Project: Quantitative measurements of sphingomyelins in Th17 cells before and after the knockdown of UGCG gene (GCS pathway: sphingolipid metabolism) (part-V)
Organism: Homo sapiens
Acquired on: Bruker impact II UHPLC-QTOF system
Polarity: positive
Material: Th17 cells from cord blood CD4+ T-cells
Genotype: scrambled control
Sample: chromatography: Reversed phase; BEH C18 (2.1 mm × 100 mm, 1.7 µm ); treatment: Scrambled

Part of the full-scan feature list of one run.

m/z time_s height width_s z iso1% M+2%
528.406 479 1.5e3 32 - - -
825.631 479 1.5e3 8 1 50 -
569.431 479 1.4e3 7 - - -
871.733 479 1.0e3 9 - - -
857.377 479 9.0e2 39 - - -
1111.695 479 8.7e2 18 - - -
243.285 479 8.3e2 42 - - -
288.056 479 3.0e3 524 - - -
747.585 479 2.9e3 6 1 62 30
799.616 479 2.2e3 8 1 63 35
747.547 479 9.3e2 5 - - -
792.563 479 8.3e2 24 - - -
498.520 479 7.8e2 4 - - -
474.320 479 7.6e2 19 - - -
347.311 479 7.5e2 18 - - -
481.494 480 2.7e3 4 - - -
726.656 480 1.7e3 7 1 64 -
778.687 480 1.5e3 7 1 53 -
453.193 480 1.1e3 51 - - -
839.404 480 8.9e2 35 - - -
804.702 480 8.1e2 10 - - -
902.727 480 8.1e2 3 - - -
676.656 480 7.8e2 3 - - -
557.442 480 7.8e2 50 - - -
917.691 480 4.4e3 5 1 62 -
731.601 480 3.0e3 96 - - -
896.762 480 2.5e3 5 1 65 -
841.404 480 1.2e3 45 - - -
257.244 480 9.3e2 3 - - -
377.323 481 1.2e3 47 - - -
832.563 481 1.0e3 10 1 69 -
689.524 481 8.2e2 5 - - -
609.461 482 8.0e2 6 - - -
855.378 482 8.0e2 10 - - -
1068.336 482 1.8e3 4 1 85 84
430.177 482 1.4e3 74 - - -
288.216 482 1.2e3 126 - - -
621.469 482 8.0e2 9 - - -
863.615 482 7.8e2 9 1 69 -
842.406 482 7.6e2 13 - - -
599.499 483 2.0e3 6 1 43 -
823.673 483 1.9e3 9 - - -
818.718 483 4.1e3 8 - - -
891.666 483 2.7e3 11 1 65 35
865.662 483 2.6e3 11 1 55 -
870.737 483 2.0e3 10 1 68 -
573.483 483 1.5e3 7 1 47 -
934.873 483 1.3e3 4 1 66 -
720.520 483 1.0e3 9 - - -
571.456 483 1.0e3 179 - - -
440.355 483 9.2e2 34 - - -
820.724 483 8.5e2 7 - - -
547.468 484 1.7e3 8 - - -
844.732 484 1.6e3 11 1 73 -
446.151 484 8.5e2 15 - - -
692.534 484 7.6e2 5 - - -
797.657 484 4.0e3 7 1 60 21
837.597 484 1.7e3 7 1 72 59
521.525 484 1.6e3 7 1 50 -
306.226 484 1.3e3 78 - - -
626.519 484 8.0e2 6 - - -
583.447 484 7.5e2 7 - - -
811.582 485 3.2e3 5 1 68 79
512.412 485 2.6e3 551 - - -
719.518 485 1.9e3 17 - - -
495.509 485 9.5e2 8 - - -
471.204 485 9.4e2 119 - - -
289.036 485 8.2e2 11 - - -
824.676 485 1.1e3 8 - - -
875.692 485 8.8e2 6 - - -
819.720 486 2.1e3 8 - - -
488.354 486 8.9e2 38 - - -
971.722 486 8.4e2 5 - - -
521.453 486 8.2e2 5 - - -
941.795 486 8.0e2 5 - - -
660.661 486 1.4e3 4 1 54 -
710.697 486 1.1e3 4 1 53 -
717.587 486 9.6e2 20 - - -
705.548 487 1.2e3 13 - - -
950.793 487 8.8e2 6 - - -
707.545 487 3.3e3 6 1 48 50
733.535 488 1.4e3 18 - - -
790.583 488 1.0e3 13 - - -
604.599 488 9.1e2 5 - - -
954.780 488 8.2e2 4 - - -
889.707 488 7.9e2 10 - - -
826.591 488 7.5e2 4 - - -
385.342 489 1.1e3 15 - - -
884.750 489 1.1e3 16 1 71 -
368.335 489 8.0e2 17 - - -
391.334 489 1.5e3 70 - - -
905.678 489 1.4e3 12 1 57 -
314.321 489 1.2e3 63 - - -
319.281 489 1.2e3 373 - - -
733.501 489 9.3e2 6 - - -
753.555 489 8.2e2 3 - - -
383.108 489 7.6e2 43 - - -
565.397 490 8.2e2 14 - - -
745.607 490 4.3e3 4 - - -
556.438 490 2.5e3 502 - - -
729.632 490 1.7e3 5 1 56 -
928.765 490 8.6e2 7 - - -
563.536 490 8.6e2 2 - - -
801.632 491 5.4e3 7 - - -
623.477 491 1.6e3 5 - - -
759.635 491 1.5e3 15 - - -
1142.352 491 1.0e3 3 1 102 -
925.760 491 8.0e2 3 - - -
721.555 491 2.4e3 7 1 58 -
853.662 491 2.4e3 7 1 53 29
781.705 491 2.0e3 8 - - -
755.690 491 1.4e3 8 - - -
625.477 491 9.3e2 4 - - -
609.378 491 7.6e2 22 - - -
705.580 492 2.7e3 24 1 49 23
683.596 492 1.7e3 4 1 61 -
561.556 492 1.5e3 5 1 53 -
591.424 492 1.1e3 125 - - -
929.768 492 8.6e2 4 - - -
802.635 492 2.9e3 7 - - -
903.733 492 2.8e3 5 1 62 22
578.583 492 1.8e3 6 - - -
832.733 492 1.5e3 9 - - -
745.519 492 1.4e3 4 1 71 -
700.622 492 1.3e3 4 - - -
502.370 492 1.2e3 198 - - -
414.067 492 1.1e3 128 - - -
727.541 492 9.5e2 6 - - -
720.548 492 8.2e2 125 - - -
811.556 492 7.6e2 10 - - -
703.616 493 5.9e3 4 1 54 15
425.395 493 4.8e3 4 1 29 -
827.647 493 4.6e3 8 1 59 -
775.616 493 4.1e3 7 1 56 23
780.702 493 4.1e3 7 - - -
806.717 493 3.4e3 7 1 51 24
754.687 493 2.9e3 7 - - -
537.521 493 2.8e3 4 1 48 -
658.609 493 2.4e3 4 1 45 -
747.549 493 2.1e3 9 - - -
785.657 493 1.8e3 7 1 48 -
679.538 493 1.5e3 8 1 66 -
811.672 493 1.4e3 6 1 58 -
680.686 493 1.3e3 5 - - -
748.540 493 1.2e3 34 - - -
732.718 493 8.5e2 4 - - -
804.484 493 8.4e2 109 - - -
698.661 493 8.1e2 4 - - -
943.673 493 1.4e3 4 1 52 72
439.378 493 1.0e3 23 - - -
760.640 493 9.2e2 11 - - -
767.529 493 9.1e2 137 - - -
548.472 494 9.7e2 9 - - -
569.495 494 8.8e2 103 - - -
833.737 494 8.2e2 8 - - -
724.712 494 2.3e3 5 1 59 -
599.499 494 1.9e3 8 1 42 -
877.718 494 1.8e3 6 1 53 -
552.567 494 1.6e3 5 1 52 -
599.461 494 8.2e2 3 - - -
760.459 494 7.6e2 61 - - -
535.541 495 3.7e3 6 1 35 -
600.464 495 1.7e3 496 - - -
597.462 495 1.3e3 7 - - -
902.753 495 8.8e2 10 - - -
733.608 495 8.4e2 15 - - -
872.763 495 5.5e3 6 1 55 22
601.514 495 2.9e3 8 - - -
573.484 495 2.1e3 8 1 55 -
576.502 495 1.6e3 9 1 44 -
851.704 496 3.4e3 7 - - -
625.515 496 1.2e3 8 - - -
257.245 496 1.1e3 3 - - -
289.254 496 8.1e2 29 - - -
412.194 496 8.0e2 10 - - -
509.525 496 4.8e3 4 1 35 -
917.658 496 1.1e3 6 - - -
547.469 497 2.8e3 6 - - -
526.551 497 2.2e3 4 1 40 -
754.720 497 1.0e3 2 - - -
458.344 497 8.4e2 9 - - -
865.628 497 2.9e3 7 1 61 68
852.707 497 2.1e3 7 1 41 -
891.645 497 1.8e3 8 1 64 81
842.618 497 1.2e3 6 - - -
531.507 497 9.1e2 3 - - -
945.715 497 8.4e2 13 - - -
659.508 497 8.2e2 54 - - -
689.518 498 8.0e2 6 - - -
371.238 498 8.0e2 4 - - -
839.613 498 3.3e3 6 1 56 57
521.452 498 1.2e3 10 - - -
337.040 498 7.7e2 14 - - -
549.483 499 1.0e3 7 - - -
716.432 499 8.7e2 10 - - -
549.413 499 8.0e2 14 - - -
969.827 500 1.7e3 6 1 57 -
549.556 500 1.5e3 8 - - -
797.728 500 1.3e3 6 - - -
925.753 500 7.9e2 12 - - -
284.292 500 7.6e2 8 - - -
511.143 501 2.1e3 72 - - -
688.691 501 7.6e2 3 - - -
476.304 502 1.2e3 156 - - -
289.036 502 1.0e3 18 - - -
523.540 502 9.0e2 8 - - -
564.357 502 7.9e2 8 - - -
587.362 502 7.8e2 12 - - -
947.728 502 1.6e3 12 - - -
882.696 502 1.3e3 8 - - -
738.728 502 1.3e3 4 - - -
458.344 502 9.2e2 343 - - -
352.243 502 8.2e2 39 - - -
305.032 503 6.0e3 488 - - -
735.508 503 1.2e3 4 - - -
550.559 503 8.1e2 8 - - -
231.889 504 3.4e3 167 - - -
881.693 504 1.9e3 8 - - -
335.042 504 1.5e3 84 - - -
926.799 504 1.4e3 12 - - -
857.747 504 1.0e3 7 - - -
293.015 504 8.6e2 20 - - -
855.677 504 6.1e3 7 1 56 27
736.575 504 1.7e3 8 - - -
860.764 504 1.5e3 9 1 64 -
283.172 504 9.5e2 84 - - -
233.888 504 9.4e2 47 - - -
308.050 504 8.8e2 56 - - -
543.337 504 8.8e2 18 - - -
830.666 505 4.0e3 8 - - -
948.733 505 1.2e3 16 - - -
853.628 505 8.6e2 7 - - -
747.547 505 8.0e2 8 - - -
681.490 505 7.9e2 26 - - -
834.748 505 4.8e3 8 1 58 -
813.686 505 2.4e3 7 - - -
737.574 505 1.4e3 7 1 60 -
927.801 505 1.1e3 13 - - -
268.920 505 8.8e2 31 - - -
492.399 505 8.3e2 4 - - -
325.318 505 7.6e2 16 - - -
905.750 506 4.2e3 5 1 66 25
513.142 506 1.9e3 84 - - -
839.705 506 1.4e3 8 1 66 -
577.331 506 8.0e2 128 - - -
606.614 506 1.5e3 6 - - -
809.737 507 3.6e3 7 - - -
831.667 507 2.0e3 8 1 37 -
590.422 507 2.0e3 519 - - -
945.687 507 1.9e3 6 1 59 -
814.691 507 1.5e3 8 - - -
651.508 507 1.2e3 7 1 63 56
590.590 507 9.8e2 6 - - -
747.621 507 3.5e3 4 1 57 21
731.647 507 1.9e3 4 1 54 -
627.531 507 1.4e3 9 - - -
589.587 507 1.3e3 5 - - -
344.224 507 1.1e3 123 - - -
628.537 507 1.0e3 8 - - -
789.674 507 9.8e2 53 - - -
575.499 508 5.4e3 9 1 47 -
601.515 508 3.7e3 9 1 45 -
453.426 508 1.8e3 4 - - -
565.555 508 9.3e2 6 - - -
879.734 508 5.2e3 6 1 67 23
287.022 508 2.7e3 489 - - -
256.903 508 1.4e3 57 - - -
604.534 508 9.1e2 9 - - -
628.374 508 8.2e2 12 - - -
307.031 509 3.1e3 480 - - -
919.675 509 2.0e3 7 1 66 69
708.718 509 1.6e3 4 1 51 -
425.363 509 9.2e2 451 - - -
580.597 509 8.5e2 7 - - -
615.482 509 8.8e2 68 - - -
331.245 509 7.6e2 7 - - -
528.170 510 1.8e3 109 - - -
752.743 510 1.8e3 5 1 59 -
893.658 511 3.9e3 7 1 55 70
530.168 511 1.7e3 68 - - -
715.527 511 7.6e2 3 - - -
733.610 511 7.6e2 9 - - -
563.571 511 2.0e3 8 1 57 -
454.242 511 7.6e2 16 - - -
261.100 512 4.3e3 437 - - -
867.644 512 5.3e3 5 1 57 56
412.068 512 2.1e3 188 1 33 -
549.483 512 1.3e3 9 - - -
537.556 513 2.5e3 4 1 43 -
496.228 513 1.5e3 216 - - -
554.583 513 1.2e3 6 1 49 -
368.335 513 7.8e2 13 - - -
494.229 514 3.0e3 471 - - -
888.794 515 1.0e3 10 1 71 -
711.508 515 9.3e2 5 - - -
864.788 515 7.8e2 12 - - -
909.723 515 1.0e3 10 1 71 -
882.656 515 8.4e2 6 - - -
687.543 515 7.8e2 5 - - -
846.832 515 7.6e2 3 - - -
382.105 516 2.6e3 463 - - -
382.039 516 7.9e2 155 - - -
975.755 516 7.8e2 10 1 61 -
954.826 516 7.7e2 7 - - -
577.587 516 1.1e3 9 - - -
266.922 517 1.1e3 38 - - -
885.713 517 9.8e2 9 - - -
587.364 517 7.8e2 7 - - -
883.708 517 3.9e3 8 - - -
867.735 517 1.0e3 9 1 76 -
862.780 518 3.4e3 8 - - -
685.492 518 1.1e3 6 - - -
722.733 518 9.0e2 5 - - -
892.534 518 8.0e2 22 - - -
384.330 518 8.6e2 98 - - -
837.768 519 4.0e3 8 1 42 -
884.712 519 2.5e3 8 - - -
949.753 519 1.7e3 8 - - -
847.817 519 1.4e3 5 1 66 -
661.527 519 1.2e3 6 1 63 -
535.504 519 1.2e3 5 - - -
869.799 519 8.7e2 4 - - -
848.510 519 8.1e2 218 - - -
259.913 519 8.1e2 3 - - -
841.719 520 2.2e3 8 1 55 -
863.782 520 2.1e3 9 - - -
827.693 520 1.2e3 3 - - -
885.774 520 1.1e3 7 - - -
256.938 520 9.3e2 3 - - -
570.454 520 2.4e3 505 - - -
928.824 520 1.5e3 8 - - -
834.683 520 9.2e2 6 - - -
635.512 520 8.7e2 5 - - -
709.536 520 8.0e2 6 - - -
497.231 520 7.7e2 11 - - -
225.205 521 1.6e3 456 - - -
785.694 521 8.3e2 5 - - -
603.530 521 2.5e3 8 1 43 -
950.757 521 1.1e3 9 - - -
602.518 522 7.7e2 9 - - -
815.698 522 4.1e3 14 1 54 -
947.705 522 3.7e3 4 1 67 57
509.489 522 1.8e3 4 - - -
929.827 522 9.4e2 8 - - -
551.571 522 9.4e2 9 - - -
759.678 522 8.4e2 3 - - -
634.645 522 7.5e2 6 - - -
775.653 523 1.8e3 4 1 55 -
481.458 523 8.9e2 3 - - -
679.540 523 7.9e2 6 - - -
495.234 523 1.1e3 45 - - -
385.341 524 7.6e2 26 - - -
921.689 525 3.4e3 6 1 74 -
737.754 526 1.1e3 3 - - -
571.425 526 7.9e2 13 - - -
736.749 526 1.2e3 6 - - -
577.514 527 9.6e2 12 - - -
383.108 527 8.8e2 85 - - -
895.675 528 5.0e3 4 1 71 64
780.775 528 9.3e2 6 1 63 -
790.554 528 7.9e2 21 - - -
442.335 528 7.7e2 62 - - -
266.958 529 9.2e2 20 - - -
615.451 529 1.1e3 161 - - -
591.603 530 1.9e3 7 1 42 -
289.037 530 9.0e2 17 - - -
469.389 530 9.2e2 146 - - -
582.613 530 8.0e2 5 - - -
565.588 531 1.2e3 7 - - -
910.684 531 9.3e2 5 1 77 86
866.802 532 1.1e3 10 - - -
891.812 532 1.0e3 12 - - -
744.449 532 7.7e2 56 - - -
911.739 532 1.5e3 9 1 70 -
890.811 533 1.3e3 10 - - -
855.717 534 1.9e3 4 1 60 -
483.405 534 1.1e3 237 - - -
605.618 534 8.4e2 7 - - -
564.355 534 8.1e2 9 - - -
839.743 535 8.2e2 7 - - -
703.506 535 7.7e2 17 - - -
864.795 535 3.0e3 9 1 60 -
813.724 535 2.0e3 8 1 54 -
535.504 535 1.6e3 7 1 40 -
885.724 536 3.5e3 8 1 52 27
830.705 536 2.7e3 6 - - -
808.770 536 1.1e3 5 1 62 -
869.749 536 9.9e2 11 1 69 -
689.559 536 3.2e3 5 1 57 21
715.524 536 1.7e3 5 1 56 -
563.536 536 1.1e3 7 - - -
497.232 536 7.9e2 31 - - -
951.769 537 2.2e3 7 1 74 37
673.585 537 1.3e3 5 1 51 -
347.312 537 7.8e2 37 - - -
681.490 537 7.7e2 18 - - -
875.850 537 1.1e3 5 1 67 -
659.477 538 8.2e2 19 - - -
930.841 539 2.1e3 8 1 84 -
384.103 539 1.5e3 253 - - -
